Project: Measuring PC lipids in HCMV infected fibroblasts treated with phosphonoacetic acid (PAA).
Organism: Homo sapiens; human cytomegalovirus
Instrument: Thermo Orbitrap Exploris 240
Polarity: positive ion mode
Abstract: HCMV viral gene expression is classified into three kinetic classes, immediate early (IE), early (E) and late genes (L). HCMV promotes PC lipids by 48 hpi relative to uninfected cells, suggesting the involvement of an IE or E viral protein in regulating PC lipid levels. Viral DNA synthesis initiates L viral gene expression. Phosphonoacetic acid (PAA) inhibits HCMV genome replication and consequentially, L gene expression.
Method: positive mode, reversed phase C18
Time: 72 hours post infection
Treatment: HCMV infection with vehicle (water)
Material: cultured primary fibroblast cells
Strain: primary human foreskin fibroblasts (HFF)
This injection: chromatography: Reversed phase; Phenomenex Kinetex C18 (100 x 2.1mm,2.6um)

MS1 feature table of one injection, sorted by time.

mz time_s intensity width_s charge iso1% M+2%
707.7023 534 3.6e6 5 1 51 -
692.6663 534 1.3e6 6 1 43 14
686.5847 534 1.2e6 6 1 49 21
1060.8876 534 1.1e6 6 1 62 28
1318.2328 534 9.4e5 5 1 115 52
614.5717 535 1.0e7 5 1 40 9
1267.1489 535 1.5e6 4 1 81 41
579.5344 536 1.6e7 5 1 41 9
619.5269 536 7.5e6 5 1 45 11
656.6185 536 6.7e6 5 1 51 11
698.6655 536 6.6e6 5 1 50 11
670.6343 536 4.3e6 5 1 45 9
684.6499 536 2.9e6 5 1 50 12
635.5010 536 1.8e6 5 1 40 10
1216.0640 536 1.4e6 4 1 85 46
1009.8037 536 1.2e6 5 1 84 26
664.5874 539 9.8e5 5 1 54 -
640.5873 540 2.5e6 5 1 42 10
724.6812 540 1.2e6 5 1 44 12
674.6447 541 1.7e6 6 1 51 14
682.6343 541 1.2e6 6 1 37 -
645.5427 541 1.0e6 6 1 48 9
650.6445 543 1.8e6 5 1 43 14
862.7105 544 2.0e6 5 1 61 18
840.7286 544 2.0e6 5 1 48 -
636.6288 544 1.9e6 5 1 45 15
662.6445 547 1.1e6 5 1 40 -
870.6945 549 1.6e6 16 1 57 -
906.2590 552 1.7e6 5 1 88 72
830.6630 554 1.4e6 7 1 62 15
650.6443 557 2.2e7 5 1 49 11
632.6336 557 9.6e6 5 1 51 10
751.7649 557 6.7e6 5 1 55 16
672.6263 557 5.3e6 5 1 47 11
737.7493 557 3.5e6 5 1 57 18
723.7335 557 2.5e6 5 1 55 15
709.7180 557 2.3e6 5 1 48 12
694.6819 557 1.3e6 5 1 52 9
1062.9033 557 9.5e5 5 1 69 25
676.6601 560 3.1e6 5 1 54 17
658.6495 560 1.2e6 5 1 48 -
777.7809 560 9.6e5 5 1 54 -
684.6499 563 2.1e7 5 1 47 12
647.5582 563 1.9e7 5 1 40 10
726.6968 563 1.8e7 6 1 52 12
698.6655 563 1.2e7 5 1 47 10
712.6811 563 8.8e6 5 1 49 14
663.5323 563 4.3e6 5 1 47 10
341.3050 563 3.7e6 5 1 21 -
669.6137 563 2.1e6 5 1 47 9
607.5656 564 4.5e7 5 1 41 9
642.6029 564 3.7e7 5 1 46 10
1272.1277 564 8.1e6 5 1 82 37
1037.8352 564 2.4e6 6 1 84 33
783.5336 564 1.2e6 6 1 61 -
625.5766 564 1.1e6 5 1 47 -
652.6589 567 9.5e5 5 1 39 -
980.2778 572 1.6e6 5 1 88 83
898.7256 579 1.3e6 19 - - -
678.6758 584 1.3e6 5 1 50 12
1054.2968 590 1.5e6 5 1 105 82
647.4586 594 1.1e6 5 1 47 -
1128.3152 608 1.2e6 5 1 111 -
803.5431 620 1.0e6 245 - - -
1202.3336 627 1.1e6 5 1 106 106
880.7175 675 8.7e6 5 1 61 24
922.7644 675 2.8e6 6 1 68 26
964.8112 675 2.6e6 6 1 81 25
950.7954 675 2.2e6 6 1 77 29
936.7799 675 2.0e6 5 1 61 24
863.6909 675 9.9e5 4 1 54 32
794.7229 680 1.6e6 7 1 48 10
820.7388 686 1.6e6 9 1 64 16
846.7544 694 1.2e6 10 1 59 -
796.7388 702 2.6e6 6 1 51 14
880.8324 702 1.2e6 6 1 74 21
838.7856 702 9.8e5 6 1 63 21
714.6182 704 6.4e6 5 1 50 17
756.6654 704 2.0e6 6 1 58 17
798.7122 704 1.5e6 5 1 66 25
719.5735 704 1.2e6 4 1 54 -
770.6809 704 1.1e6 4 1 73 17
822.7544 707 6.8e6 7 1 59 16
906.8480 707 3.1e6 8 1 64 22
864.8013 707 2.6e6 7 1 60 -
892.8314 707 2.0e6 9 1 61 22
878.8166 707 1.8e6 7 1 64 -
827.7095 707 1.2e6 7 1 55 15
369.3515 708 9.8e6 7 1 32 4
645.5579 708 2.5e6 5 1 52 10
682.6496 708 1.9e6 5 1 40 13
640.6025 708 1.9e6 6 1 55 11
724.6963 708 1.3e6 5 1 40 10
1263.1709 708 1.1e6 5 1 73 -
690.6183 710 2.9e6 6 1 52 -
732.6650 710 1.5e6 5 1 51 -
774.7122 710 9.6e5 6 1 56 -
853.7254 711 1.1e6 9 1 62 19
848.7701 712 8.2e6 9 1 57 20
932.8637 712 3.7e6 8 1 61 23
918.8475 712 2.1e6 11 1 70 -
904.8324 712 1.9e6 8 1 60 -
890.8169 713 3.0e6 8 1 63 -
716.6339 715 3.7e6 6 1 53 20
692.6338 715 1.6e6 6 1 48 15
758.6810 715 1.2e6 6 1 69 -
734.6809 715 1.0e6 5 1 52 -
666.6182 717 6.6e6 6 1 50 14
708.6652 717 3.4e6 6 1 51 18
750.7122 717 2.5e6 6 1 50 17
671.5735 717 2.4e6 6 1 42 13
722.6807 717 1.6e6 6 1 58 -
898.7856 717 1.4e6 8 1 73 -
736.6964 717 1.2e6 6 1 58 -
874.7856 718 5.0e6 9 1 69 20
958.8793 718 1.9e6 9 1 80 27
944.8636 718 1.3e6 9 1 70 -
916.8325 719 1.8e6 10 1 73 -
836.7701 719 1.4e6 7 1 52 18
930.8481 719 1.3e6 9 1 61 -
924.8012 722 1.5e6 7 1 56 -
716.6338 723 2.2e6 5 1 56 16
862.7857 725 1.5e6 7 1 66 -
742.6495 726 9.6e5 5 1 68 20
824.7701 728 5.2e6 6 1 57 17
908.8635 728 2.7e6 6 1 64 23
866.8169 728 2.3e6 6 1 63 21
894.8443 728 1.6e6 11 1 65 23
880.8325 728 1.3e6 6 1 69 21
734.6808 731 1.9e6 10 1 52 -
776.7279 731 1.1e6 10 1 54 18
748.6966 731 9.6e5 6 1 47 -
692.6339 732 3.7e6 6 1 55 15
697.5895 732 1.1e6 6 1 51 -
850.7857 733 2.4e7 6 1 57 18
934.8793 733 9.9e6 6 1 61 22
920.8632 733 6.6e6 7 1 65 24
892.8326 733 5.8e6 6 1 68 -
906.8481 733 3.8e6 6 1 66 -
855.7411 733 3.6e6 6 1 50 16
871.7150 733 1.2e6 6 1 52 25
1267.2030 733 4.7e6 4 1 97 49
647.5736 733 2.9e6 5 1 56 -
1272.1578 733 2.5e6 4 1 97 47
642.6182 733 2.0e6 4 1 45 -
684.6651 733 1.8e6 5 1 57 -
1250.1764 733 1.4e6 4 1 90 35
726.7123 733 1.3e6 4 1 47 -
698.6807 733 9.8e5 4 1 44 -
1898.7480 733 9.4e5 4 - - -
718.6495 734 5.1e6 6 1 51 13
760.6968 734 1.0e6 6 1 53 -
1293.2181 735 3.7e6 5 1 100 42
1298.1744 735 1.7e6 4 1 102 46
900.8011 736 1.9e6 18 1 63 -
876.8012 737 3.3e7 6 1 64 20
960.8949 737 1.1e7 6 1 78 22
946.8792 737 7.3e6 7 1 74 27
918.8480 737 5.2e6 7 1 66 -
932.8635 737 4.0e6 7 1 55 -
881.7566 737 3.9e6 6 1 61 18
1340.1622 737 1.1e6 6 1 101 59
369.3515 738 1.5e8 6 1 30 5
668.6337 738 6.7e7 5 1 52 12
1319.2341 738 3.6e7 5 1 102 54
478.3889 738 3.2e7 85 1 31 6
673.5891 738 1.3e7 6 1 47 13
710.6808 738 1.2e7 6 1 55 14
493.4080 738 1.1e7 819 1 16 -
1324.1895 738 1.0e7 6 1 91 51
752.7278 738 6.7e6 7 1 61 21
724.6963 738 6.2e6 6 1 55 -
1019.9512 738 4.8e6 4 1 74 28
738.7122 738 4.1e6 7 1 67 15
1302.2082 738 2.9e6 4 1 70 47
689.5632 738 2.7e6 6 1 46 14
393.2907 738 1.8e6 618 - - -
1974.7873 738 1.8e6 5 1 150 -
386.3784 738 1.7e6 6 1 35 -
897.7306 738 1.2e6 7 1 72 -
926.8168 741 2.1e6 12 1 67 -
902.8168 742 1.0e7 9 1 70 21
986.9106 742 3.7e6 8 1 70 27
944.8637 742 2.8e6 8 1 70 -
972.8951 742 2.5e6 7 1 75 25
907.7719 742 1.7e6 7 1 62 26
958.8791 743 1.9e6 8 1 75 -
744.6652 743 1.6e6 7 1 52 20
864.8014 745 1.5e6 7 1 52 24
694.6495 746 7.8e6 6 1 51 13
736.6965 746 3.5e6 6 1 54 -
778.7434 746 2.4e6 6 1 56 16
699.6049 746 2.1e6 6 1 44 10
750.7122 746 2.0e6 6 1 51 -
764.7278 746 1.5e6 6 1 50 -
890.8169 750 1.2e6 9 1 67 26
852.8014 753 4.2e6 5 1 64 23
936.8948 753 2.1e6 5 1 66 21
894.8483 753 1.8e6 5 1 65 17
922.8755 753 1.4e6 10 1 62 25
908.8638 753 1.2e6 5 1 64 20
928.8323 754 1.5e6 18 1 67 -
720.6652 755 3.0e6 6 1 55 16
762.7120 756 1.3e6 6 1 63 -
878.8169 758 1.2e7 6 1 62 20
962.9106 758 5.6e6 6 1 63 24
920.8638 758 4.3e6 6 1 68 -
948.8944 758 3.0e6 7 1 69 24
934.8794 758 2.8e6 6 1 64 -
883.7722 758 1.3e6 6 1 73 22
954.8483 761 1.0e6 11 1 55 26
904.8325 762 1.2e7 6 1 65 22
988.9262 762 5.1e6 6 1 67 24
946.8794 762 3.7e6 6 1 66 -
974.9105 762 3.2e6 6 1 71 23
960.8950 762 2.3e6 7 1 66 -
675.6047 762 1.8e6 5 1 51 11
909.7878 762 1.7e6 6 1 57 15
746.6808 762 1.6e6 7 1 55 22
712.6965 762 1.4e6 5 1 62 14
670.6498 762 1.1e6 5 1 54 -
754.7432 762 1.1e6 5 1 54 -
369.3516 763 1.4e7 9 1 29 5
1323.2652 763 1.8e6 5 1 103 43
696.6652 766 6.5e6 6 1 54 14
738.7121 766 3.4e6 5 1 65 -
701.6205 766 2.6e6 6 1 57 18
930.8479 766 2.5e6 8 1 75 27
780.7592 766 2.3e6 5 1 66 19
752.7278 766 1.8e6 6 1 60 -
1375.2964 766 1.2e6 5 1 88 47
1014.9418 766 1.1e6 8 1 73 23
766.7434 767 1.4e6 5 1 54 21
772.6966 770 1.4e6 5 1 65 18
722.6809 774 1.5e6 7 1 61 21
880.8327 778 1.8e6 6 1 62 19
906.8482 782 3.2e6 7 1 64 22
748.6966 782 2.8e6 6 1 56 16
990.9417 782 1.7e6 6 1 71 24
948.8949 782 1.4e6 6 1 63 -
976.9257 782 9.3e5 7 1 71 29
790.7435 783 1.1e6 6 1 71 -
932.8636 785 2.0e6 7 1 70 24
1016.9576 785 9.4e5 7 1 68 24
774.7122 789 1.5e6 6 1 58 18
958.8792 790 1.1e6 7 1 62 -
369.3516 794 3.0e6 7 1 33 4
724.6965 794 2.3e6 6 1 54 14
766.7435 794 1.4e6 6 1 57 17
729.6519 794 1.0e6 6 1 66 14
808.7903 794 9.7e5 6 1 70 25
750.7122 800 1.9e6 6 1 53 18
908.8638 801 1.3e6 5 1 57 24
934.8796 805 1.1e6 8 1 60 23
776.7278 809 3.1e6 5 1 57 15
960.8950 809 1.5e6 8 1 65 25
818.7748 809 1.1e6 6 1 56 -
369.3516 820 7.3e6 6 1 32 4
752.7278 820 7.3e6 5 1 59 17
794.7748 820 3.7e6 5 1 63 20
836.8217 820 2.6e6 5 1 64 20
822.8061 820 1.5e6 5 1 59 21
757.6831 821 2.3e6 5 1 55 15
808.7903 821 2.0e6 5 1 67 17
778.7435 825 2.5e6 7 1 59 19
820.7905 825 1.2e6 6 1 61 -
962.9108 828 1.2e6 7 1 71 29
988.9263 831 1.9e6 8 1 67 24
369.3515 845 9.9e6 6 1 32 4
780.7590 845 8.9e6 5 1 61 18
822.8060 845 4.3e6 5 1 60 26
850.8373 845 2.1e6 5 1 65 19
864.8530 846 3.0e6 6 1 71 24
785.7144 846 2.4e6 6 1 58 19
836.8217 846 2.4e6 6 1 71 28
1543.4839 846 1.2e6 5 1 115 61
990.9419 850 1.1e6 7 1 64 25
824.8217 868 1.0e6 5 1 64 20
369.3515 869 3.8e6 6 1 33 5
808.7904 870 1.7e6 6 1 58 23
850.8373 870 1.0e6 5 1 59 -
256.1842 1298 2.8e6 712 - - -
209.2012 1310 1.9e6 714 1 16 -
296.2154 1310 1.6e6 495 1 19 8
435.3217 1310 9.3e5 212 - - -
413.2662 1322 5.9e6 22 1 27 4
429.2401 1327 2.1e6 19 1 28 3
513.8425 1373 1.6e6 4 - - -
513.8425 1404 1.7e6 3 - - -
576.4173 1609 9.6e5 12 1 44 -
256.2634 1621 2.3e7 19 1 17 2
256.1842 1631 1.3e6 83 - - -
284.2947 1635 1.7e7 14 1 21 2
415.2724 1643 1.1e6 15 - - -
338.3417 1644 5.9e6 13 1 29 -
506.3838 1646 1.7e6 18 - - -
452.3641 1647 2.0e6 16 1 15 -
492.4045 1648 6.3e7 18 1 32 6
413.2661 1648 2.6e7 20 1 28 -
464.3732 1648 2.5e7 18 1 33 6
429.2401 1648 8.0e6 15 1 28 -
478.3889 1649 5.0e7 17 1 32 5
803.5429 1649 3.2e7 12 1 45 14
435.3216 1649 3.8e6 14 1 31 -
819.5168 1649 3.0e6 12 1 48 19
261.1484 1649 1.1e6 15 - - -
391.2842 1650 1.7e8 14 1 27 4
450.3576 1650 4.0e7 18 1 34 -
279.1590 1650 9.9e6 14 1 17 -
798.5876 1650 7.5e6 12 1 58 19
371.3154 1650 2.6e6 12 1 29 -
590.4331 1657 1.9e6 9 1 43 -
576.4174 1657 1.3e6 10 1 33 -
489.3126 1658 1.3e6 9 1 35 -
366.3730 1663 4.2e6 10 1 26 3
513.8425 1697 2.6e6 4 1 15 4
470.8116 1697 9.3e5 4 - - -
513.8425 1705 1.4e6 4 - - -
513.8425 1734 2.7e6 5 - - -
485.8113 1734 1.3e6 4 - - -
